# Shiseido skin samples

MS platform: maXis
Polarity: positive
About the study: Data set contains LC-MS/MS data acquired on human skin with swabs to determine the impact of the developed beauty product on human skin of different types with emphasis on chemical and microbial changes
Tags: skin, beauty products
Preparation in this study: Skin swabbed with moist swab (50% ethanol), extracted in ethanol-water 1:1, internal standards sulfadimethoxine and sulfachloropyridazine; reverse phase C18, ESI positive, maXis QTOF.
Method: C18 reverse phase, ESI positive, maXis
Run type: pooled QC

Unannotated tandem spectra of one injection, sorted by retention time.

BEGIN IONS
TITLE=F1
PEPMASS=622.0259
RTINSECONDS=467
211.934 66
226.909 72
270.921 75
285.945 78
318.876 100
337.110 74
338.914 77
352.943 82
477.984 65
540.009 99
END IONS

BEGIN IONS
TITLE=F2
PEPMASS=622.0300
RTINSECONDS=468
117.091 10
267.936 9
283.072 9
456.010 8
475.990 10
558.022 13
578.346 8
598.816 8
599.830 8
622.030 100
END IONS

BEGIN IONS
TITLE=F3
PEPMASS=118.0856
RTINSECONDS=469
118.086 100
118.115 11
118.231 3
END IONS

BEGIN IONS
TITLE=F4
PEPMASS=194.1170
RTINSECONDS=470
80.949 39
116.972 22
138.948 22
148.091 39
153.931 33
167.067 50
171.943 23
174.972 30
176.075 25
194.115 100
END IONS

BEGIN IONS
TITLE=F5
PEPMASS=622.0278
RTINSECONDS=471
247.001 11
274.930 10
290.919 11
308.942 9
332.936 8
431.664 10
489.222 11
491.328 9
540.010 10
622.031 100
END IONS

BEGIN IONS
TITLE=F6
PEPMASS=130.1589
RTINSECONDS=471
97.011 20
112.965 11
130.159 100
END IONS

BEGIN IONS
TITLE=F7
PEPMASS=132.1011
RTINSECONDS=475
86.096 36
86.112 46
113.968 56
115.964 59
116.970 34
132.105 100
END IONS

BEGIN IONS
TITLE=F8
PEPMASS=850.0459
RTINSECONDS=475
235.156 17
312.141 14
411.939 23
506.664 17
584.006 14
632.658 15
807.991 100
809.020 20
847.952 19
850.057 25
END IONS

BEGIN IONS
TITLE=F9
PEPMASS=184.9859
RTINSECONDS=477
98.960 15
114.955 16
115.964 17
127.964 16
148.959 26
161.965 27
162.030 14
179.979 100
END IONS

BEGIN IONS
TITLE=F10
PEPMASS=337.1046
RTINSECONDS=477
125.021 9
139.113 15
195.094 19
257.249 7
268.952 12
276.993 15
277.214 12
310.862 15
329.882 22
337.105 100
END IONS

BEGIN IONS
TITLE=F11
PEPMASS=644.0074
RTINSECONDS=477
153.005 55
155.012 38
171.010 40
283.236 41
391.308 44
392.313 60
639.150 46
641.465 50
641.494 43
644.003 100
END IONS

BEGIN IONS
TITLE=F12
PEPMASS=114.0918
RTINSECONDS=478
114.090 100
END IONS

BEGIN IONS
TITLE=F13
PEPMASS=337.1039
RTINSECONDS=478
99.082 15
139.047 16
173.060 12
223.106 16
319.293 11
320.311 10
337.103 100
END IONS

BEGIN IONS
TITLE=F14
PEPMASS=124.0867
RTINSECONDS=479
83.061 13
124.087 100
END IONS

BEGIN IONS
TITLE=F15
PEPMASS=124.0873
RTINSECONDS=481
105.938 4
124.086 100
END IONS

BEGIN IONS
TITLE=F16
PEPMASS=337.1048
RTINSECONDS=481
184.892 13
208.916 25
318.335 10
321.169 14
337.106 100
END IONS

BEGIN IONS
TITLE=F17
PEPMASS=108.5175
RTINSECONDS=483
89.952 61
98.016 92
98.513 65
98.653 17
99.513 94
100.508 100
102.360 34
END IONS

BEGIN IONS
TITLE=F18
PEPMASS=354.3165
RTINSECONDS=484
117.071 39
147.094 33
181.194 22
322.279 30
329.233 21
331.309 58
332.309 36
332.848 28
349.321 23
354.319 100
END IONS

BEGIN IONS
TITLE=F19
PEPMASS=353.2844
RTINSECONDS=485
99.063 32
115.043 42
119.066 26
147.084 29
184.075 25
277.893 26
314.299 30
331.301 100
349.311 66
353.282 41
END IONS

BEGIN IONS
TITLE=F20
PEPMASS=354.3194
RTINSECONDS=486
87.045 39
216.918 37
222.055 33
239.064 36
285.012 42
314.308 31
331.304 59
332.299 61
352.348 35
354.322 100
END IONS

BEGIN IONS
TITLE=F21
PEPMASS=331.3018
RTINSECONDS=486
97.103 17
162.919 21
224.862 22
252.879 18
256.873 17
276.887 23
313.871 15
314.309 19
329.241 21
331.301 100
END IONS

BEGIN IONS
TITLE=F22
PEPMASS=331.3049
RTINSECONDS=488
95.016 41
159.136 35
209.232 33
236.116 32
245.847 42
275.851 40
308.905 35
313.289 91
315.897 55
331.303 100
END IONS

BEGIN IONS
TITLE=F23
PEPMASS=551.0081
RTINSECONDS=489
95.008 40
115.965 53
291.969 41
319.935 38
407.288 37
414.295 51
528.007 71
528.984 63
536.994 100
539.497 43
END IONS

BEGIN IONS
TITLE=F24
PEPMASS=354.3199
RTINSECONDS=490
95.016 38
117.079 39
167.923 21
222.058 35
244.936 35
329.877 26
331.301 23
332.305 55
349.310 30
354.316 100
END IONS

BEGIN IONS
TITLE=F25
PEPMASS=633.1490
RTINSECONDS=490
107.968 3
115.074 3
285.019 3
357.063 3
365.304 3
371.103 4
565.456 3
592.047 3
630.506 3
633.152 100
END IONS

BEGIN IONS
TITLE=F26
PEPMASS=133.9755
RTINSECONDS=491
109.971 35
115.963 100
133.974 40
END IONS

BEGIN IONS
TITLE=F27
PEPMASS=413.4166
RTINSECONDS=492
317.293 25
351.156 16
357.356 100
358.326 30
359.343 18
375.372 26
380.826 29
386.775 26
390.785 18
397.312 23
END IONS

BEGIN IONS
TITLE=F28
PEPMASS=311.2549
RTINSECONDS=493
183.099 15
202.125 12
254.151 15
259.861 18
277.195 17
308.904 17
309.204 22
309.281 14
309.308 12
311.257 100
END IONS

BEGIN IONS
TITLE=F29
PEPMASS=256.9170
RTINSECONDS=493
173.972 59
182.057 59
220.884 56
224.220 59
233.900 76
234.903 68
239.146 74
248.887 63
255.123 90
255.225 100
END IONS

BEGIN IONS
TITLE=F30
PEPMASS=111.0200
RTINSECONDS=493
87.003 78
91.008 89
97.013 100
107.015 94
108.015 81
109.022 95
END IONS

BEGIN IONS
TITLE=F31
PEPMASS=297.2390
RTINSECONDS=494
176.984 45
198.129 34
201.116 9
211.876 15
234.902 36
266.899 25
273.200 19
295.149 15
295.313 21
297.239 100
END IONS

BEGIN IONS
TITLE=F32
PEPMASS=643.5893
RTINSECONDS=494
107.970 14
115.117 12
332.879 16
346.795 17
372.078 10
373.292 11
407.298 15
450.261 11
630.445 17
643.586 100
END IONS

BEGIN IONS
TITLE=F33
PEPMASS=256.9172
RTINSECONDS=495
115.966 35
160.090 33
167.070 58
167.956 50
171.985 33
210.913 50
215.894 45
233.901 100
235.894 56
253.904 41
END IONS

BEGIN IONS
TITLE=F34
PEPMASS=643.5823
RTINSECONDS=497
122.023 20
171.021 14
368.990 11
408.303 25
449.867 12
474.201 12
576.694 12
641.472 17
641.533 15
643.588 100
END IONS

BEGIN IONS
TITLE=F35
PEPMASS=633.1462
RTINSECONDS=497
115.116 51
140.069 55
373.094 46
418.915 36
432.844 54
487.328 34
616.443 38
629.376 33
631.571 29
633.152 100
END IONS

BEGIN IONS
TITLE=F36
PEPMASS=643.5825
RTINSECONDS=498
99.077 80
155.018 53
171.025 78
173.152 100
233.180 53
391.284 63
391.316 57
407.295 63
429.273 49
478.712 63
END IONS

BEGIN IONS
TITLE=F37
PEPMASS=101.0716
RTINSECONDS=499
101.071 100
101.323 3
END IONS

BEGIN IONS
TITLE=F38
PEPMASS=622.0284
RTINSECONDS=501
191.903 8
227.918 9
246.921 10
335.932 8
381.293 10
393.972 10
485.314 10
540.020 9
601.481 8
622.027 100
END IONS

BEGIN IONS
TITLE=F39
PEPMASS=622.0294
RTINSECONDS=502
176.036 9
180.070 15
283.114 15
416.953 10
436.261 12
457.990 13
539.999 13
557.315 9
602.483 9
622.027 100
END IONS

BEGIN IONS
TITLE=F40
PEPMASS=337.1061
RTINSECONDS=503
121.100 28
135.117 100
156.141 26
180.173 32
186.017 32
226.225 19
296.334 23
303.310 28
321.319 24
337.110 44
END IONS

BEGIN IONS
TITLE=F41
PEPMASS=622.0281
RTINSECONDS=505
176.069 11
197.010 8
232.996 8
353.213 12
415.981 8
477.999 11
518.738 8
558.596 10
601.495 12
622.033 100
END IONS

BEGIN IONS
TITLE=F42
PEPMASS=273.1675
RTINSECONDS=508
201.034 5
201.127 10
251.912 10
256.262 14
273.171 100
END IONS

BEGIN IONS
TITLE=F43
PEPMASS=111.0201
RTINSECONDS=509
98.135 100
END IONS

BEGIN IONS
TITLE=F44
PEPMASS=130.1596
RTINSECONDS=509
86.097 13
130.158 100
END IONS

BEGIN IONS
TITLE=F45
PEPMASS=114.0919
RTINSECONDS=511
96.072 20
114.093 100
END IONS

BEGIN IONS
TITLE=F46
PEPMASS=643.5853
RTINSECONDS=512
87.044 29
153.000 33
171.016 56
294.172 31
337.374 27
391.306 88
407.295 36
587.552 56
603.445 27
643.593 100
END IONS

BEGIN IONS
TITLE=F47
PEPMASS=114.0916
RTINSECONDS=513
114.055 27
114.071 40
114.094 100
END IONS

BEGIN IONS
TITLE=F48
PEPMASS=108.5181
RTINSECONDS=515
100.494 100
END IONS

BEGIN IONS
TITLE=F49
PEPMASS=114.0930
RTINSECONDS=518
113.069 15
113.201 3
114.091 100
END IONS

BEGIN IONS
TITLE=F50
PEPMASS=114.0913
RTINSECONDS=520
114.091 100
114.183 5
END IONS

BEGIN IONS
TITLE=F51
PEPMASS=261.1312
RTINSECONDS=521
203.894 88
243.118 100
247.881 91
END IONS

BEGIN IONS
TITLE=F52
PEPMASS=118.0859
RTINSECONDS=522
117.067 12
118.086 100
118.130 18
118.369 6
118.569 8
END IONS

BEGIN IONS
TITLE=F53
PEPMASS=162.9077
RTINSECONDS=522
117.961 72
144.965 59
162.912 100
END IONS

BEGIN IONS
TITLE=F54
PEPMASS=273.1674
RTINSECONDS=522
119.083 97
127.114 100
163.106 78
180.912 99
208.024 92
250.972 68
256.260 70
267.971 88
END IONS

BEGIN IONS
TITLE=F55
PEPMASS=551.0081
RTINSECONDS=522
113.962 30
119.955 41
282.284 63
299.078 35
355.064 31
382.921 36
527.995 47
529.989 43
536.998 100
539.008 34
END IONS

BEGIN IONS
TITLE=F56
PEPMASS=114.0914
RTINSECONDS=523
112.551 3
114.092 100
END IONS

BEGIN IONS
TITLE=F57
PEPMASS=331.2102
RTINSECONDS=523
243.089 25
269.204 16
273.202 13
285.823 17
293.250 21
315.195 19
329.197 61
329.231 31
331.211 100
END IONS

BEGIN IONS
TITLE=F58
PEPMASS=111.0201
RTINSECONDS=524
76.932 84
100.013 100
100.956 66
END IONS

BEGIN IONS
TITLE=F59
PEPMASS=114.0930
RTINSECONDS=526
102.008 3
114.092 100
END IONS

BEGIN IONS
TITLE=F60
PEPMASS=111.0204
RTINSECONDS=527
100.016 100
101.009 83
END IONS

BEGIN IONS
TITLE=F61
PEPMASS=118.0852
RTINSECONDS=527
114.984 16
118.088 100
END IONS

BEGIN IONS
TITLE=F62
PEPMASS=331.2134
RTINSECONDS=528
163.909 11
180.915 18
246.882 19
273.167 23
290.866 12
302.828 22
311.077 18
329.196 45
329.228 14
331.209 100
END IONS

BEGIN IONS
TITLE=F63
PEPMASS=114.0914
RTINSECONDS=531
96.088 20
114.093 100
END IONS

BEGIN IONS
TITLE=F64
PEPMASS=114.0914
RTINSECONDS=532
97.028 7
114.092 100
END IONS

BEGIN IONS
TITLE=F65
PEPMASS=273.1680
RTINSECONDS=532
113.131 82
148.086 100
186.067 72
END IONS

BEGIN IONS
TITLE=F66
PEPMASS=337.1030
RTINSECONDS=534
149.133 12
221.118 12
235.043 11
257.245 13
263.886 14
318.180 14
337.104 100
END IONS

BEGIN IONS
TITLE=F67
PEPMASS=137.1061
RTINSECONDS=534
96.078 24
118.971 14
137.109 100
END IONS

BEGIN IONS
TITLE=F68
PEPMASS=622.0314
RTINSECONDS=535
216.999 16
281.107 13
290.928 10
292.233 13
448.285 10
558.030 11
601.477 17
619.389 12
620.384 12
622.030 100
END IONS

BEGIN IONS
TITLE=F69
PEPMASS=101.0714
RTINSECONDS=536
100.100 12
101.072 100
END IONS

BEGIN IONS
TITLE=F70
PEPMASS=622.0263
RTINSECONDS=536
190.906 11
268.992 11
290.728 12
307.139 11
455.984 13
601.487 24
602.514 10
603.492 12
619.549 14
622.030 100
END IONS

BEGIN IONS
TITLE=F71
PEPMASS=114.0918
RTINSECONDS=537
114.053 10
114.068 15
114.093 100
114.538 2
END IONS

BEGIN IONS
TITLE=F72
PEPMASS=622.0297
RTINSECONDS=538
180.989 15
229.004 14
263.041 14
308.140 17
311.953 14
396.360 17
435.972 13
601.481 17
603.490 16
622.022 100
END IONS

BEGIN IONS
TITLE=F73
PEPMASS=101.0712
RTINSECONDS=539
100.111 15
101.070 100
END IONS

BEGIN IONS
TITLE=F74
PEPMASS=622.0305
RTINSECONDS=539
117.091 29
228.930 13
281.109 14
290.896 20
366.296 12
413.985 14
541.004 13
601.521 14
602.499 27
622.031 100
END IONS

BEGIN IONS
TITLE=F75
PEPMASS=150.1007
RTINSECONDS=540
100.956 64
116.976 23
150.102 100
END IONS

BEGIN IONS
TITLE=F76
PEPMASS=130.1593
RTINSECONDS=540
90.507 13
99.511 14
108.522 14
109.260 2
130.159 100
END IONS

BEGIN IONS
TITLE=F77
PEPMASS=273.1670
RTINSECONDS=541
107.964 13
194.159 13
213.070 11
215.158 16
229.133 4
239.838 5
255.156 9
271.143 13
273.164 100
END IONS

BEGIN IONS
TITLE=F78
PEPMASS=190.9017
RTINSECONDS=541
148.088 82
152.845 27
174.064 72
190.904 100
END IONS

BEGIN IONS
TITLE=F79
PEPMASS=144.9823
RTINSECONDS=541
87.121 16
105.970 16
121.968 99
131.968 10
144.981 100
END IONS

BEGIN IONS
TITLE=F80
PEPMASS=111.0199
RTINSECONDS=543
110.070 81
110.097 29
111.066 57
111.095 100
END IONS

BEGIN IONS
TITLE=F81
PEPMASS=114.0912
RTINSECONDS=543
85.059 11
114.093 100
END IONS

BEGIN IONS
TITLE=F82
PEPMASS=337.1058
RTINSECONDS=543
151.100 17
180.041 16
184.908 14
217.098 17
222.130 21
291.220 17
317.078 12
318.795 13
321.961 11
337.104 100
END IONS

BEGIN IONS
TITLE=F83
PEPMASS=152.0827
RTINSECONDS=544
115.966 14
130.961 19
135.091 22
152.082 100
END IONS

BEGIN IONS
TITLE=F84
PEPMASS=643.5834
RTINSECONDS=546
75.045 24
171.014 38
173.157 25
207.088 24
233.172 35
351.365 24
407.301 42
416.282 27
641.497 24
643.589 100
END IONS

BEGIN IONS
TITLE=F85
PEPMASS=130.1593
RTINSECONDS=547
99.516 10
130.158 100
END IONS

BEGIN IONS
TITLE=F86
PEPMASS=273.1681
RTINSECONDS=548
135.969 12
158.960 4
163.139 5
174.103 9
193.123 8
214.137 7
215.094 8
215.154 8
271.151 5
273.168 100
END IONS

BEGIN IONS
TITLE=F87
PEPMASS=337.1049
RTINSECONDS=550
145.119 9
193.120 16
243.098 8
272.816 11
294.113 8
319.285 16
319.971 7
335.257 12
337.105 100
END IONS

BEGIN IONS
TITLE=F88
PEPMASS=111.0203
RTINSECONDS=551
88.008 100
END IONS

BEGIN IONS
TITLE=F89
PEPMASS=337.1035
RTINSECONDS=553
129.067 13
156.080 5
221.891 4
267.905 10
276.138 12
295.855 7
319.280 12
321.203 13
335.217 9
337.108 100
END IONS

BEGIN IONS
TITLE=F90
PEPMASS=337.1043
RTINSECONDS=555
103.074 12
128.108 8
153.164 11
257.846 2
278.189 13
321.195 12
335.212 10
337.104 100
END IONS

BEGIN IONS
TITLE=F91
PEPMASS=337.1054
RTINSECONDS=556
169.027 11
280.111 10
292.965 9
335.185 16
335.330 9
337.110 100
END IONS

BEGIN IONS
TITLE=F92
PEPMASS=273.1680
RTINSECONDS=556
89.060 17
117.059 23
119.958 21
139.136 25
230.130 11
231.143 16
271.129 17
273.165 100
END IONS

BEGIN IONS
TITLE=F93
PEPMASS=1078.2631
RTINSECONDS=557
285.009 36
355.072 32
356.069 29
357.068 39
359.029 26
371.102 48
372.105 29
373.097 31
1074.302 35
1078.259 100
END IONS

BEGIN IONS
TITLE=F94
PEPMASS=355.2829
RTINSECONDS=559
95.013 14
103.065 25
160.911 13
168.114 15
173.019 18
208.922 12
227.124 12
353.210 17
355.279 100
END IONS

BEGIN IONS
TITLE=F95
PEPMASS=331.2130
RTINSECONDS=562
165.130 17
190.901 7
205.026 11
223.066 14
229.107 12
306.914 8
308.845 11
329.196 26
329.231 22
331.211 100
END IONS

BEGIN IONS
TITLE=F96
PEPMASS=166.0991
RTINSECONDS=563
110.072 16
124.041 21
124.087 26
166.101 100
END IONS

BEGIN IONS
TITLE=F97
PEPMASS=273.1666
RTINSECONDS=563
199.050 14
202.166 17
231.035 17
271.139 12
273.166 100
END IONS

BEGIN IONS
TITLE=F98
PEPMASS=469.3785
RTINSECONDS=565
243.146 8
248.949 15
254.961 9
389.293 10
407.240 14
413.030 11
420.779 5
467.368 11
467.858 15
469.375 100
END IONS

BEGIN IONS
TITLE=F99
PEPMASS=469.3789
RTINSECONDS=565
97.868 10
318.991 8
333.200 10
400.054 8
402.002 7
405.814 8
467.125 14
467.357 8
467.400 11
469.380 100
END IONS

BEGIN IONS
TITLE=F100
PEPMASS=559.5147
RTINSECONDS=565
115.965 18
196.980 16
225.016 18
392.889 24
441.287 16
448.359 16
498.990 18
520.564 17
557.552 18
559.513 100
END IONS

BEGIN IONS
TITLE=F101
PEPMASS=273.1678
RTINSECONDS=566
139.135 17
207.212 25
229.142 26
231.086 23
273.165 100
END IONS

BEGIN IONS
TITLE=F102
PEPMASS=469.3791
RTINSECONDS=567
104.967 11
171.011 13
287.178 10
314.254 10
396.366 9
426.160 15
451.423 10
454.353 7
467.358 9
469.377 100
END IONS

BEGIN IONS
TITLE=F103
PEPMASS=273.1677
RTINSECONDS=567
159.116 12
255.154 16
270.743 5
273.169 100
END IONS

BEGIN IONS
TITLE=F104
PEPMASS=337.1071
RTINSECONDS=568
132.984 21
151.094 45
157.106 24
317.204 13
319.291 23
320.263 16
335.225 18
337.112 100
END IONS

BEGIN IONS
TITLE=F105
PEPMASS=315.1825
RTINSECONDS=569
148.936 73
184.893 60
191.090 83
263.240 62
273.176 58
291.971 44
313.133 23
313.165 100
313.186 85
END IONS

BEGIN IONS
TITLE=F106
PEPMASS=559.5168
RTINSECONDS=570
134.093 22
175.140 21
235.160 19
307.173 18
308.296 16
403.027 19
423.077 26
515.323 20
557.420 27
559.513 100
END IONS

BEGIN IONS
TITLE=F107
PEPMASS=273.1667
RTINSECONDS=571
205.137 98
228.059 100
END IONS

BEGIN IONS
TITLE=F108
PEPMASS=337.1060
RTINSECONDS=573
196.043 2
207.034 6
237.088 6
319.278 9
335.218 17
337.102 100
END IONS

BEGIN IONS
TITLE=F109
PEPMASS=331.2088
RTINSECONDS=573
107.086 16
177.938 13
251.212 4
270.071 7
271.088 8
295.263 6
329.189 13
329.230 16
331.211 100
END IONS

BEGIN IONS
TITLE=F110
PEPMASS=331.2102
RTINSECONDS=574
140.136 10
162.908 9
301.188 12
329.174 15
329.234 18
331.210 100
END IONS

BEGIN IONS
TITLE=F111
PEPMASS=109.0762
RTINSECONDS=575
108.057 19
108.082 4
109.049 3
109.077 100
END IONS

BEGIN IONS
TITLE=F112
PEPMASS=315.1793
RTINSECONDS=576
80.948 13
170.075 14
231.133 11
315.177 100
END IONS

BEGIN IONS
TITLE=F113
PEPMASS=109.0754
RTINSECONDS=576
109.077 100
END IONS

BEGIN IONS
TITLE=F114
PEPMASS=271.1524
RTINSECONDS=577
135.005 9
212.105 18
247.965 13
249.972 9
268.769 7
271.155 100
END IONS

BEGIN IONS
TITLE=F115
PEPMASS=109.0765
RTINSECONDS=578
98.513 32
109.075 100
END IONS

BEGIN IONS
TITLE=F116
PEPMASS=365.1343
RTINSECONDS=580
197.048 28
249.085 97
308.233 74
320.863 54
323.001 63
347.213 85
347.304 100
363.252 57
END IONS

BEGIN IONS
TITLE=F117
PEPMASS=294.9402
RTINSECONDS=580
96.095 71
97.102 86
158.964 100
179.039 70
191.154 51
229.950 30
251.140 17
252.974 70
292.976 43
293.132 60
END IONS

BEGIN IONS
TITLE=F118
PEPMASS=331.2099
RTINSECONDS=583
111.079 13
190.108 14
213.092 7
249.873 9
309.962 5
329.198 17
329.227 12
331.212 100
END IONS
